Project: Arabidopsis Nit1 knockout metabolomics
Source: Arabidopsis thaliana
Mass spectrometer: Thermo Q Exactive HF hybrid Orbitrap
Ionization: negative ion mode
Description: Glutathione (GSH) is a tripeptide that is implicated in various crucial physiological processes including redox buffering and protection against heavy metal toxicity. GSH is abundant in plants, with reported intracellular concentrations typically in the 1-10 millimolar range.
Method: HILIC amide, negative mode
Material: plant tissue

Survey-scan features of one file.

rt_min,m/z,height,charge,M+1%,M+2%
6.93,128.9328,9.8e5,-,-,-
6.95,61.9870,1.7e6,-,-,-
6.95,385.1144,4.0e5,1,14,-
6.95,133.0495,2.8e5,-,-,-
6.98,352.1041,5.1e5,1,18,2
6.98,449.1417,3.0e5,1,22,-
6.98,220.0468,2.8e5,1,7,9
6.99,169.0399,2.7e5,1,9,-
7.00,61.9870,2.0e6,-,-,-
7.02,145.9487,5.4e5,-,-,-
7.03,181.0711,3.4e5,1,6,-
7.03,219.0143,1.1e6,1,8,2
7.03,277.1195,3.9e5,1,16,-
7.03,327.1299,3.2e5,1,14,-
7.05,101.0232,5.2e5,-,-,-
7.07,130.0862,1.6e6,1,6,-
7.07,220.0824,9.5e5,1,10,-
7.07,145.9487,6.7e5,1,2,-
7.07,351.1775,5.0e5,1,14,-
7.07,214.0483,4.1e5,1,9,7
7.09,130.9566,3.5e5,-,-,-
7.09,351.0693,8.4e5,1,13,8
7.09,71.0125,2.6e5,-,-,-
7.10,266.0884,1.6e6,1,10,2
7.10,145.9487,7.2e5,-,-,-
7.10,345.0830,3.3e5,1,13,-
7.10,299.0775,3.0e5,1,19,-
7.11,61.9870,3.0e6,-,-,-
7.11,133.0495,1.7e6,-,-,-
7.13,142.9976,2.1e6,-,-,-
7.13,196.0280,1.2e6,1,6,5
7.13,330.1198,1.0e6,1,15,3
7.13,145.9488,7.3e5,-,-,-
7.13,129.0182,6.4e5,-,-,-
7.13,352.1042,5.9e5,1,17,-
7.13,75.0075,3.1e5,-,-,-
7.13,371.0987,3.0e5,1,17,-
7.14,189.0399,2.3e6,1,7,1
7.14,100.9324,3.5e5,-,-,-
7.14,143.0340,3.0e5,-,-,-
7.14,129.9747,2.7e5,-,-,-
7.18,216.0511,7.0e5,1,10,-
7.18,340.1264,4.0e5,1,14,-
7.19,89.0232,3.3e6,-,-,-
7.19,75.0075,1.5e6,-,-,-
7.19,269.0881,1.5e6,1,10,-
7.19,101.0232,1.1e6,-,-,-
7.19,162.9391,5.7e5,-,-,-
7.19,145.9487,5.6e5,-,-,-
7.19,100.9324,4.5e5,-,-,-
7.19,321.0652,4.3e5,1,14,-
7.20,210.0438,5.3e5,-,-,-
7.20,355.1039,3.3e5,1,17,-
7.22,329.0881,5.1e5,1,14,-
7.23,75.0075,1.9e6,-,-,-
7.23,464.0728,8.7e5,1,19,10
7.23,163.0240,3.7e5,-,-,-
7.24,91.0024,1.7e6,-,-,-
7.24,131.0339,8.3e5,-,-,-
7.24,296.0989,4.1e5,1,12,-
7.26,326.1473,4.8e5,1,12,-
7.27,145.9488,5.1e5,-,-,-
7.27,223.0645,8.2e5,1,9,-
7.27,95.0126,4.8e5,-,-,-
7.27,215.1034,3.6e5,-,-,-
7.28,259.0495,2.3e6,1,8,5
7.29,209.0088,8.2e5,1,11,-
7.29,78.9846,3.1e5,-,-,-
7.30,155.0089,5.8e5,-,-,-
7.30,239.0197,4.8e5,-,-,-
7.30,111.0188,3.0e5,-,-,-
7.30,101.0232,4.0e6,-,-,-
7.30,148.0428,2.5e6,-,-,-
7.30,116.0342,4.6e5,-,-,-
7.30,327.1300,4.5e5,1,26,-
7.30,147.0653,3.1e5,-,-,-
7.31,340.1251,2.3e6,1,12,-
7.31,158.0450,1.4e6,-,-,-
7.31,227.0195,1.1e6,1,10,-
7.31,111.0076,1.0e6,1,5,-
7.31,174.0401,2.6e5,-,-,-
7.32,428.1965,3.8e5,-,-,-
7.32,201.0876,2.9e5,-,-,-
7.33,219.0771,2.8e5,-,-,-
7.34,384.0971,2.9e5,-,-,-
7.35,403.1250,1.3e6,1,14,-
7.35,194.0487,9.8e5,1,5,-
7.35,129.0183,9.3e5,-,-,-
7.35,90.0265,9.0e5,-,-,-
7.35,125.0233,7.0e5,-,-,-
7.35,228.0334,6.0e5,1,10,-
7.35,338.1097,4.8e5,-,-,-
7.35,374.1127,4.6e5,-,-,-
7.35,469.0758,4.5e5,-,-,-
7.35,176.0017,4.3e5,-,-,-
7.35,247.0459,3.8e5,-,-,-
7.35,115.9195,3.3e5,-,-,-
7.35,453.1017,3.2e5,-,-,-
7.35,583.1889,2.8e5,-,-,-
7.36,385.1143,3.1e6,1,18,-
